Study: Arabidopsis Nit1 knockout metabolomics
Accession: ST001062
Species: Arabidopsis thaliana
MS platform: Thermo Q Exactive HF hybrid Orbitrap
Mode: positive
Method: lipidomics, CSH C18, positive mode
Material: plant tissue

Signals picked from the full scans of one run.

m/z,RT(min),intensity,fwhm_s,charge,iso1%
608.5780,6.61,1.2e6,3,1,58
285.2582,6.61,1.1e6,4,1,24
759.6829,6.61,1.1e6,7,-,-
410.7787,6.61,1.0e6,4,2,40
281.1655,6.61,1.0e6,61,-,-
802.6697,6.61,7.8e5,7,-,-
671.5752,6.61,7.2e5,3,1,52
842.5659,6.61,6.9e5,3,1,41
982.2599,6.61,6.6e5,4,1,91
631.5824,6.61,6.6e5,3,1,55
279.1529,6.61,6.3e5,3,-,-
807.5965,6.61,5.7e5,3,1,72
767.6565,6.62,6.0e5,3,-,-
735.6067,6.63,2.1e6,3,1,62
366.2645,6.63,1.8e6,60,-,-
635.6139,6.63,1.3e6,4,1,65
822.6442,6.63,1.2e6,3,-,-
675.6069,6.63,6.2e5,4,1,38
629.5128,6.64,6.5e5,3,1,45
624.5572,6.64,1.4e6,3,1,32
807.6309,6.64,6.8e5,4,1,74
141.0006,6.65,4.0e6,13,-,-
791.6233,6.67,5.4e6,3,1,21
805.5895,6.67,2.1e6,4,-,-
151.0756,6.67,1.3e6,4,-,-
788.6091,6.67,1.1e6,7,-,-
857.6041,6.67,5.8e5,3,-,-
287.2010,6.67,6.2e5,4,-,-
667.5457,6.68,1.5e6,4,1,49
847.5753,6.68,9.6e5,4,-,-
421.3106,6.68,9.1e5,4,1,34
463.4305,6.68,7.2e5,4,1,39
163.1483,6.68,5.8e5,5,-,-
491.3897,6.68,5.8e5,4,-,-
766.6529,6.69,4.8e6,4,-,-
191.1069,6.69,4.3e6,4,1,13
811.6727,6.69,2.2e6,4,-,-
407.3677,6.69,2.0e6,4,1,38
599.4832,6.69,1.7e6,4,1,53
475.4309,6.69,1.6e6,4,1,42
339.3051,6.69,1.5e6,4,1,30
531.4205,6.69,1.3e6,3,1,33
806.5930,6.69,1.2e6,3,1,39
205.1227,6.69,1.2e6,5,1,11
557.4363,6.69,1.2e6,4,1,50
271.2425,6.69,1.2e6,4,1,22
489.3736,6.69,1.1e6,4,1,52
395.3678,6.69,1.1e6,4,1,34
748.6160,6.69,9.0e5,4,-,-
196.1616,6.69,8.9e5,4,-,-
625.4988,6.69,7.7e5,3,-,-
463.3580,6.69,7.5e5,4,1,37
203.1797,6.69,7.4e5,4,-,-
395.2951,6.69,7.3e5,4,1,27
350.2548,6.69,7.2e5,60,-,-
355.2637,6.69,6.8e5,4,1,32
982.2586,6.69,6.6e5,3,1,96
187.4026,6.69,6.4e5,4,2,15
219.1383,6.69,6.1e5,4,-,-
393.3521,6.69,5.9e5,4,-,-
299.2011,6.69,5.7e5,3,1,20
543.4934,6.69,1.3e6,3,1,35
217.1952,6.69,9.7e5,4,-,-
581.5496,6.69,8.4e5,8,-,-
257.2268,6.69,7.7e5,3,-,-
242.1210,6.69,7.1e5,60,-,-
353.3208,6.69,6.2e5,5,-,-
259.2423,6.69,5.5e5,5,-,-
478.3901,6.70,1.2e6,44,-,-
480.5145,6.70,7.3e5,3,-,-
258.0980,6.70,7.0e5,58,-,-
870.7043,6.71,5.8e6,5,1,52
697.6295,6.71,3.7e6,5,1,63
892.6860,6.71,3.3e6,6,1,50
812.6202,6.71,1.4e6,4,-,-
708.6515,6.71,9.7e5,4,1,61
862.6177,6.72,7.5e5,3,1,73
551.5143,6.72,7.2e5,3,-,-
692.5995,6.72,6.5e5,5,1,50
532.4812,6.72,6.0e5,4,-,-
419.3525,6.72,1.6e6,4,1,32
156.1134,6.73,9.9e5,39,-,-
813.6230,6.73,7.9e5,4,-,-
137.1234,6.73,6.4e5,4,-,-
576.5362,6.74,5.1e6,4,1,42
475.4151,6.74,4.4e6,4,1,35
695.6141,6.74,1.8e6,4,1,65
730.6510,6.74,1.4e6,4,1,53
214.1021,6.74,1.3e6,19,-,-
531.4776,6.74,1.3e6,4,-,-
682.6357,6.74,5.5e6,4,1,46
886.6928,6.74,9.5e5,3,1,80
907.5958,6.76,2.7e6,3,1,67
236.1680,6.76,1.7e6,58,-,-
664.6038,6.76,1.2e6,3,1,49
591.4971,6.77,1.6e6,4,1,43
586.5416,6.77,1.2e6,4,1,43
551.5038,6.77,7.4e5,3,1,38
686.6461,6.77,6.7e5,4,1,61
214.1057,6.78,6.5e5,2,-,-
880.6281,6.79,7.5e5,4,1,59
617.6031,6.80,7.5e5,3,1,41
751.6394,6.81,1.9e6,4,1,57
436.3428,6.81,1.0e6,28,1,29
814.7084,6.81,6.0e5,3,1,67
786.6765,6.82,1.9e6,4,1,56
791.6322,6.82,1.4e6,3,1,56
553.4414,6.83,5.3e6,5,1,45
693.5656,6.83,2.1e6,4,1,40
753.6171,6.83,1.5e6,4,1,58
800.6567,6.83,7.9e5,5,1,59
776.6934,6.83,7.6e5,3,1,63
869.6825,6.83,6.6e5,9,-,-
748.6616,6.84,4.5e6,4,1,61
617.5127,6.84,2.4e6,4,1,46
640.5895,6.84,6.1e5,3,1,49
612.5573,6.84,3.9e6,3,1,45
688.6098,6.84,9.6e5,4,1,40
894.6208,6.85,2.9e6,5,1,55
784.6615,6.85,2.4e6,5,1,63
749.6242,6.85,2.1e6,4,1,60
916.6033,6.85,1.0e6,6,1,49
767.6342,6.85,8.4e5,3,1,51
325.2210,6.85,7.5e5,33,-,-
552.4331,6.85,6.5e5,5,-,-
411.7863,6.85,6.0e5,12,2,63
842.6651,6.86,1.7e6,4,1,59
214.1021,6.87,1.1e6,6,-,-
191.1070,6.88,2.1e6,4,1,12
686.6075,6.88,7.4e5,4,1,45
737.6225,6.89,3.2e6,3,1,56
664.6255,6.89,1.6e6,4,1,46
660.5917,6.89,6.7e5,4,1,54
714.6565,6.89,2.2e6,3,1,46
638.6096,6.89,1.7e6,4,1,49
760.6991,6.89,1.5e6,4,1,64
617.6031,6.90,2.5e6,4,1,50
848.5815,6.90,1.7e6,4,1,45
675.6066,6.90,1.0e6,4,1,51
635.6141,6.90,6.7e5,4,1,41
424.7943,6.91,2.3e6,6,2,58
857.6282,6.92,1.6e6,3,1,57
156.1134,6.92,1.0e6,22,-,-
852.6737,6.93,1.7e6,3,1,46
850.6757,6.93,1.4e6,3,1,59
828.6938,6.93,1.3e6,4,1,52
682.6360,6.93,8.2e5,3,-,-
656.6202,6.93,7.6e5,3,1,48
805.6123,6.93,7.0e5,4,1,40
880.6293,6.93,5.8e5,3,1,59
141.0006,6.95,4.1e6,20,-,-
901.5493,6.96,1.8e6,5,1,62
887.5698,6.97,8.6e5,4,1,65
301.1415,6.97,4.9e6,28,-,-
216.0950,6.98,9.4e5,75,-,-
666.6053,6.99,9.3e5,4,1,40
695.6138,6.99,7.6e5,4,1,61
659.5026,6.99,6.0e5,3,1,31
413.2669,7.00,1.2e6,21,-,-
302.1450,7.00,9.5e5,23,-,-
159.0113,7.01,7.6e5,79,-,-
648.5365,7.02,9.4e5,4,1,54
848.6175,7.02,1.2e6,4,1,64
214.1021,7.03,1.3e6,12,-,-
188.0551,7.03,5.9e5,59,-,-
826.6339,7.04,4.2e6,4,1,56
821.6804,7.04,4.1e6,6,1,59
844.7564,7.04,1.5e6,5,1,61
906.7024,7.04,8.1e5,3,1,61
765.6186,7.04,6.9e5,5,1,55
822.6005,7.05,2.9e6,4,1,48
882.6451,7.05,1.2e6,3,1,62
844.5813,7.05,8.9e5,4,1,50
884.7200,7.05,6.8e5,3,1,56
191.0707,7.05,6.6e5,5,-,-
868.6813,7.06,1.8e6,4,1,61
131.1630,7.06,1.5e6,2,-,-
880.6862,7.07,2.2e6,4,1,49
858.7047,7.07,1.9e6,4,1,55
806.5349,7.07,1.7e6,4,1,55
698.6327,7.07,1.1e6,4,1,30
679.6192,7.08,2.8e6,3,1,60
737.6222,7.08,1.6e6,3,1,51
732.6667,7.08,8.4e5,7,1,66
209.0812,7.08,8.2e5,5,-,-
803.5971,7.10,3.5e6,6,1,57
789.6164,7.10,2.9e6,4,1,51
750.6277,7.10,1.4e6,5,1,30
617.6031,7.10,1.0e6,5,1,55
812.6931,7.10,9.9e5,4,1,55
826.6731,7.10,7.9e5,5,1,54
767.6354,7.10,6.7e5,4,1,53
214.0804,7.12,1.4e6,26,-,-
638.5888,7.12,6.9e5,3,1,58
746.6105,7.13,9.3e5,4,-,-
214.0743,7.13,5.9e5,14,-,-
475.4308,7.13,5.9e5,7,-,-
407.3679,7.14,8.4e5,12,-,-
434.8255,7.14,6.6e5,5,2,71
828.7617,7.15,3.8e6,6,1,59
203.1797,7.15,9.6e5,5,-,-
217.1953,7.15,7.2e5,7,-,-
543.4935,7.15,6.9e5,5,1,36
697.6296,7.17,2.1e6,9,-,-
206.0897,7.17,1.1e6,62,-,-
827.7405,7.17,9.6e5,6,-,-
421.3836,7.17,5.7e5,5,-,-
470.4365,7.18,2.1e6,3,1,35
845.6280,7.18,1.6e6,3,1,58
819.2268,7.18,9.0e5,3,1,74
279.1529,7.18,7.7e5,8,-,-
818.2267,7.19,9.4e5,3,-,-
271.2425,7.19,8.3e5,6,1,23
809.6563,7.20,5.9e5,4,-,-
840.6730,7.20,4.1e6,3,1,60
810.6778,7.20,2.6e6,3,1,60
131.1626,7.20,1.8e6,18,-,-
666.6402,7.20,1.8e6,3,1,42
896.6747,7.20,1.7e6,3,1,52
448.8411,7.20,1.6e6,3,2,74
764.6363,7.20,1.1e6,3,-,-
597.4675,7.20,7.5e5,3,1,45
1057.2778,7.20,6.8e5,3,1,84
708.6515,7.21,9.8e5,5,1,48
529.4044,7.21,8.2e5,3,-,-
808.5486,7.21,7.7e5,5,-,-
765.6177,7.22,4.3e6,3,1,52
640.6244,7.22,1.8e6,3,1,36
886.6550,7.22,5.8e5,4,1,54
852.6487,7.22,6.0e5,3,-,-
812.5600,7.23,9.1e5,6,-,-
218.1471,7.24,4.2e6,6,-,-
856.5497,7.24,1.3e6,6,1,57
870.5651,7.26,1.6e6,3,-,-
828.6396,7.26,1.4e6,5,-,-
876.5897,7.26,1.4e6,6,-,-
840.9569,7.26,1.2e6,6,-,-
304.2109,7.26,1.1e6,3,-,-
903.8972,7.26,1.0e6,5,-,-
871.1073,7.26,1.0e6,5,1,53
904.9511,7.26,6.4e5,5,-,-
841.9078,7.26,6.1e5,6,-,-
217.0889,7.28,1.2e6,42,-,-
882.6440,7.30,4.2e6,3,1,69
800.7289,7.30,2.3e6,4,-,-
816.7240,7.30,2.1e6,3,1,57
828.6913,7.30,1.7e6,4,1,49
850.5993,7.30,1.7e6,3,1,57
868.6447,7.30,1.3e6,2,1,61
765.6906,7.30,1.2e6,4,-,-
784.5486,7.30,1.0e6,6,-,-
704.6166,7.30,9.6e5,3,1,51
998.7439,7.30,8.0e5,3,1,85
593.2770,7.30,7.7e5,2,-,-
909.5278,7.30,7.2e5,3,1,73
407.3678,7.30,6.2e5,3,1,43
381.3159,7.30,6.1e5,3,-,-
214.0736,7.30,5.9e5,8,-,-
978.7519,7.30,5.8e5,3,-,-
581.4941,7.30,5.6e5,2,-,-
620.5770,7.31,2.2e6,3,1,42
425.8018,7.31,1.6e6,5,2,63
732.6659,7.31,5.7e5,3,-,-
798.6411,7.32,1.3e6,7,1,48
801.7324,7.32,9.4e5,6,1,48
828.7602,7.32,8.8e5,4,1,63
720.6307,7.32,8.1e5,3,1,47
191.0707,7.32,7.4e5,4,-,-
766.6943,7.32,6.7e5,4,-,-
840.6481,7.33,6.5e5,3,1,44
805.6846,7.34,2.6e6,4,1,57
787.6014,7.34,5.1e6,5,1,61
898.7352,7.34,1.5e6,6,1,59
608.5413,7.34,1.5e6,5,1,51
920.7171,7.34,1.0e6,3,1,55
436.3426,7.34,7.8e5,7,-,-
302.1449,7.34,7.0e5,6,-,-
749.6160,7.35,2.6e6,7,1,24
475.4308,7.35,8.6e5,5,1,35
721.5969,7.35,7.5e5,4,1,56
229.1226,7.35,7.4e5,5,-,-
764.6355,7.35,6.7e5,5,-,-
901.5479,7.36,9.0e5,6,1,58
188.0550,7.36,5.8e5,8,-,-
214.0804,7.37,1.2e6,5,-,-
508.5461,7.37,1.8e6,3,1,35
131.1626,7.37,1.7e6,9,-,-
896.7092,7.37,1.2e6,3,1,21
214.1021,7.39,1.2e6,5,-,-
710.6668,7.39,4.8e6,4,1,51
859.6436,7.39,3.7e6,3,1,63
765.6185,7.39,2.6e6,3,1,63
810.6787,7.39,1.6e6,6,1,54
814.6332,7.39,1.6e6,5,1,45
627.5509,7.39,9.8e5,5,1,48
842.7025,7.39,5.6e5,2,-,-
797.6453,7.40,6.7e5,3,-,-
163.1331,7.41,1.9e6,75,-,-
819.6276,7.41,1.5e6,3,1,47
833.1497,7.41,1.2e6,4,-,-
208.5626,7.41,8.3e5,3,-,-
397.3835,7.42,3.7e6,4,1,34
859.2530,7.42,2.0e6,5,1,58
208.0567,7.42,2.0e6,4,-,-
208.3068,7.42,1.5e6,4,2,43
208.5564,7.42,1.3e6,3,-,-
208.0630,7.42,1.2e6,3,-,-
208.3131,7.42,9.5e5,3,2,37
685.6658,7.42,9.1e5,3,1,28
413.8020,7.42,7.7e5,4,-,-
285.2582,7.42,6.8e5,3,-,-
217.8896,7.43,4.7e6,4,2,18
808.5499,7.43,4.5e6,4,-,-
217.8965,7.43,3.0e6,4,2,20
218.1403,7.43,2.8e6,4,-,-
218.1472,7.43,1.8e6,4,-,-
883.2520,7.43,1.1e6,4,1,85
597.5455,7.43,8.9e5,4,1,36
245.2267,7.43,7.5e5,3,-,-
817.2180,7.43,7.1e5,3,-,-
818.2182,7.43,6.8e5,5,-,-
404.7784,7.43,9.0e5,5,-,-
410.3867,7.43,8.9e5,4,-,-
313.2742,7.43,7.9e5,3,-,-
177.1642,7.43,6.3e5,4,-,-
259.2424,7.44,1.1e6,4,-,-
163.1483,7.44,6.2e5,4,-,-
162.1491,7.45,2.2e6,4,2,14
809.5534,7.45,2.2e6,4,1,38
674.6093,7.45,1.8e6,4,1,63
217.1954,7.45,1.5e6,4,-,-
162.1534,7.45,1.5e6,4,-,-
463.4305,7.45,1.3e6,3,1,23
191.1797,7.45,1.2e6,4,-,-
162.3999,7.45,1.2e6,4,-,-
189.1640,7.45,1.1e6,4,-,-
205.1954,7.45,9.3e5,3,-,-
203.1798,7.45,8.8e5,5,-,-
477.4460,7.45,8.6e5,4,-,-
162.4041,7.45,8.5e5,4,-,-
909.5291,7.45,7.7e5,4,1,74
341.3061,7.45,7.2e5,3,-,-
720.5936,7.45,6.8e5,2,-,-
381.3520,7.45,6.5e5,4,-,-
407.3678,7.45,5.6e5,3,-,-
871.6540,7.45,2.8e6,3,-,-
409.3834,7.45,2.3e6,4,-,-
653.5640,7.45,2.3e6,3,1,41
341.3208,7.45,1.8e6,4,1,30
805.6841,7.45,1.7e6,4,-,-
149.1327,7.45,1.3e6,4,-,-
273.2581,7.45,1.3e6,3,-,-
657.5822,7.45,1.2e6,4,1,51
531.4934,7.45,1.0e6,4,1,25
395.3679,7.45,1.0e6,6,-,-
543.4933,7.45,9.8e5,3,1,52
327.3052,7.45,8.5e5,4,-,-
257.2267,7.45,7.2e5,2,-,-
573.4886,7.45,7.1e5,2,-,-
304.2081,7.45,7.0e5,7,-,-
393.3523,7.45,6.8e5,3,-,-
593.2768,7.45,6.7e5,3,-,-
271.2425,7.45,5.6e5,3,-,-
747.6814,7.46,4.8e6,4,1,58
801.7324,7.46,8.6e5,4,1,40
231.2111,7.46,6.4e5,4,-,-
339.3055,7.46,6.2e5,6,-,-
716.6411,7.47,2.2e6,4,1,50
871.7011,7.47,1.1e6,5,-,-
1026.7752,7.47,9.3e5,3,1,49
1000.7588,7.47,7.3e5,3,-,-
816.7240,7.48,1.7e6,4,1,66
721.5967,7.49,3.3e6,5,1,38
870.6964,7.49,1.7e6,4,-,-
789.6143,7.49,1.3e6,5,1,44
821.6807,7.49,6.4e5,3,1,48
763.6764,7.49,1.3e6,5,1,60
798.7132,7.49,1.2e6,7,1,54
803.6695,7.49,5.7e5,3,1,53
214.0996,7.52,1.0e6,10,-,-
692.6569,7.52,1.4e6,4,1,56
830.6673,7.52,9.1e5,5,1,69
647.4603,7.52,8.2e5,4,1,50
714.6389,7.52,7.7e5,4,1,43
646.5936,7.55,2.7e6,4,1,52
131.1626,7.55,1.9e6,5,-,-
688.6230,7.55,4.1e6,4,1,46
680.5991,7.55,3.5e6,4,1,48
739.6381,7.55,1.8e6,4,1,61
699.6455,7.55,1.4e6,4,1,54
734.6817,7.55,1.1e6,4,1,56
634.5935,7.55,9.0e5,4,1,32
599.5564,7.55,7.7e5,4,1,47
629.5671,7.55,6.0e5,4,1,49
738.6247,7.56,6.2e5,5,-,-
685.5548,7.56,5.8e5,3,1,37
744.5943,7.58,7.0e5,4,1,65
856.7252,7.58,6.8e5,5,1,50
878.7073,7.58,1.2e6,4,1,46
765.6921,7.58,1.2e6,5,1,65
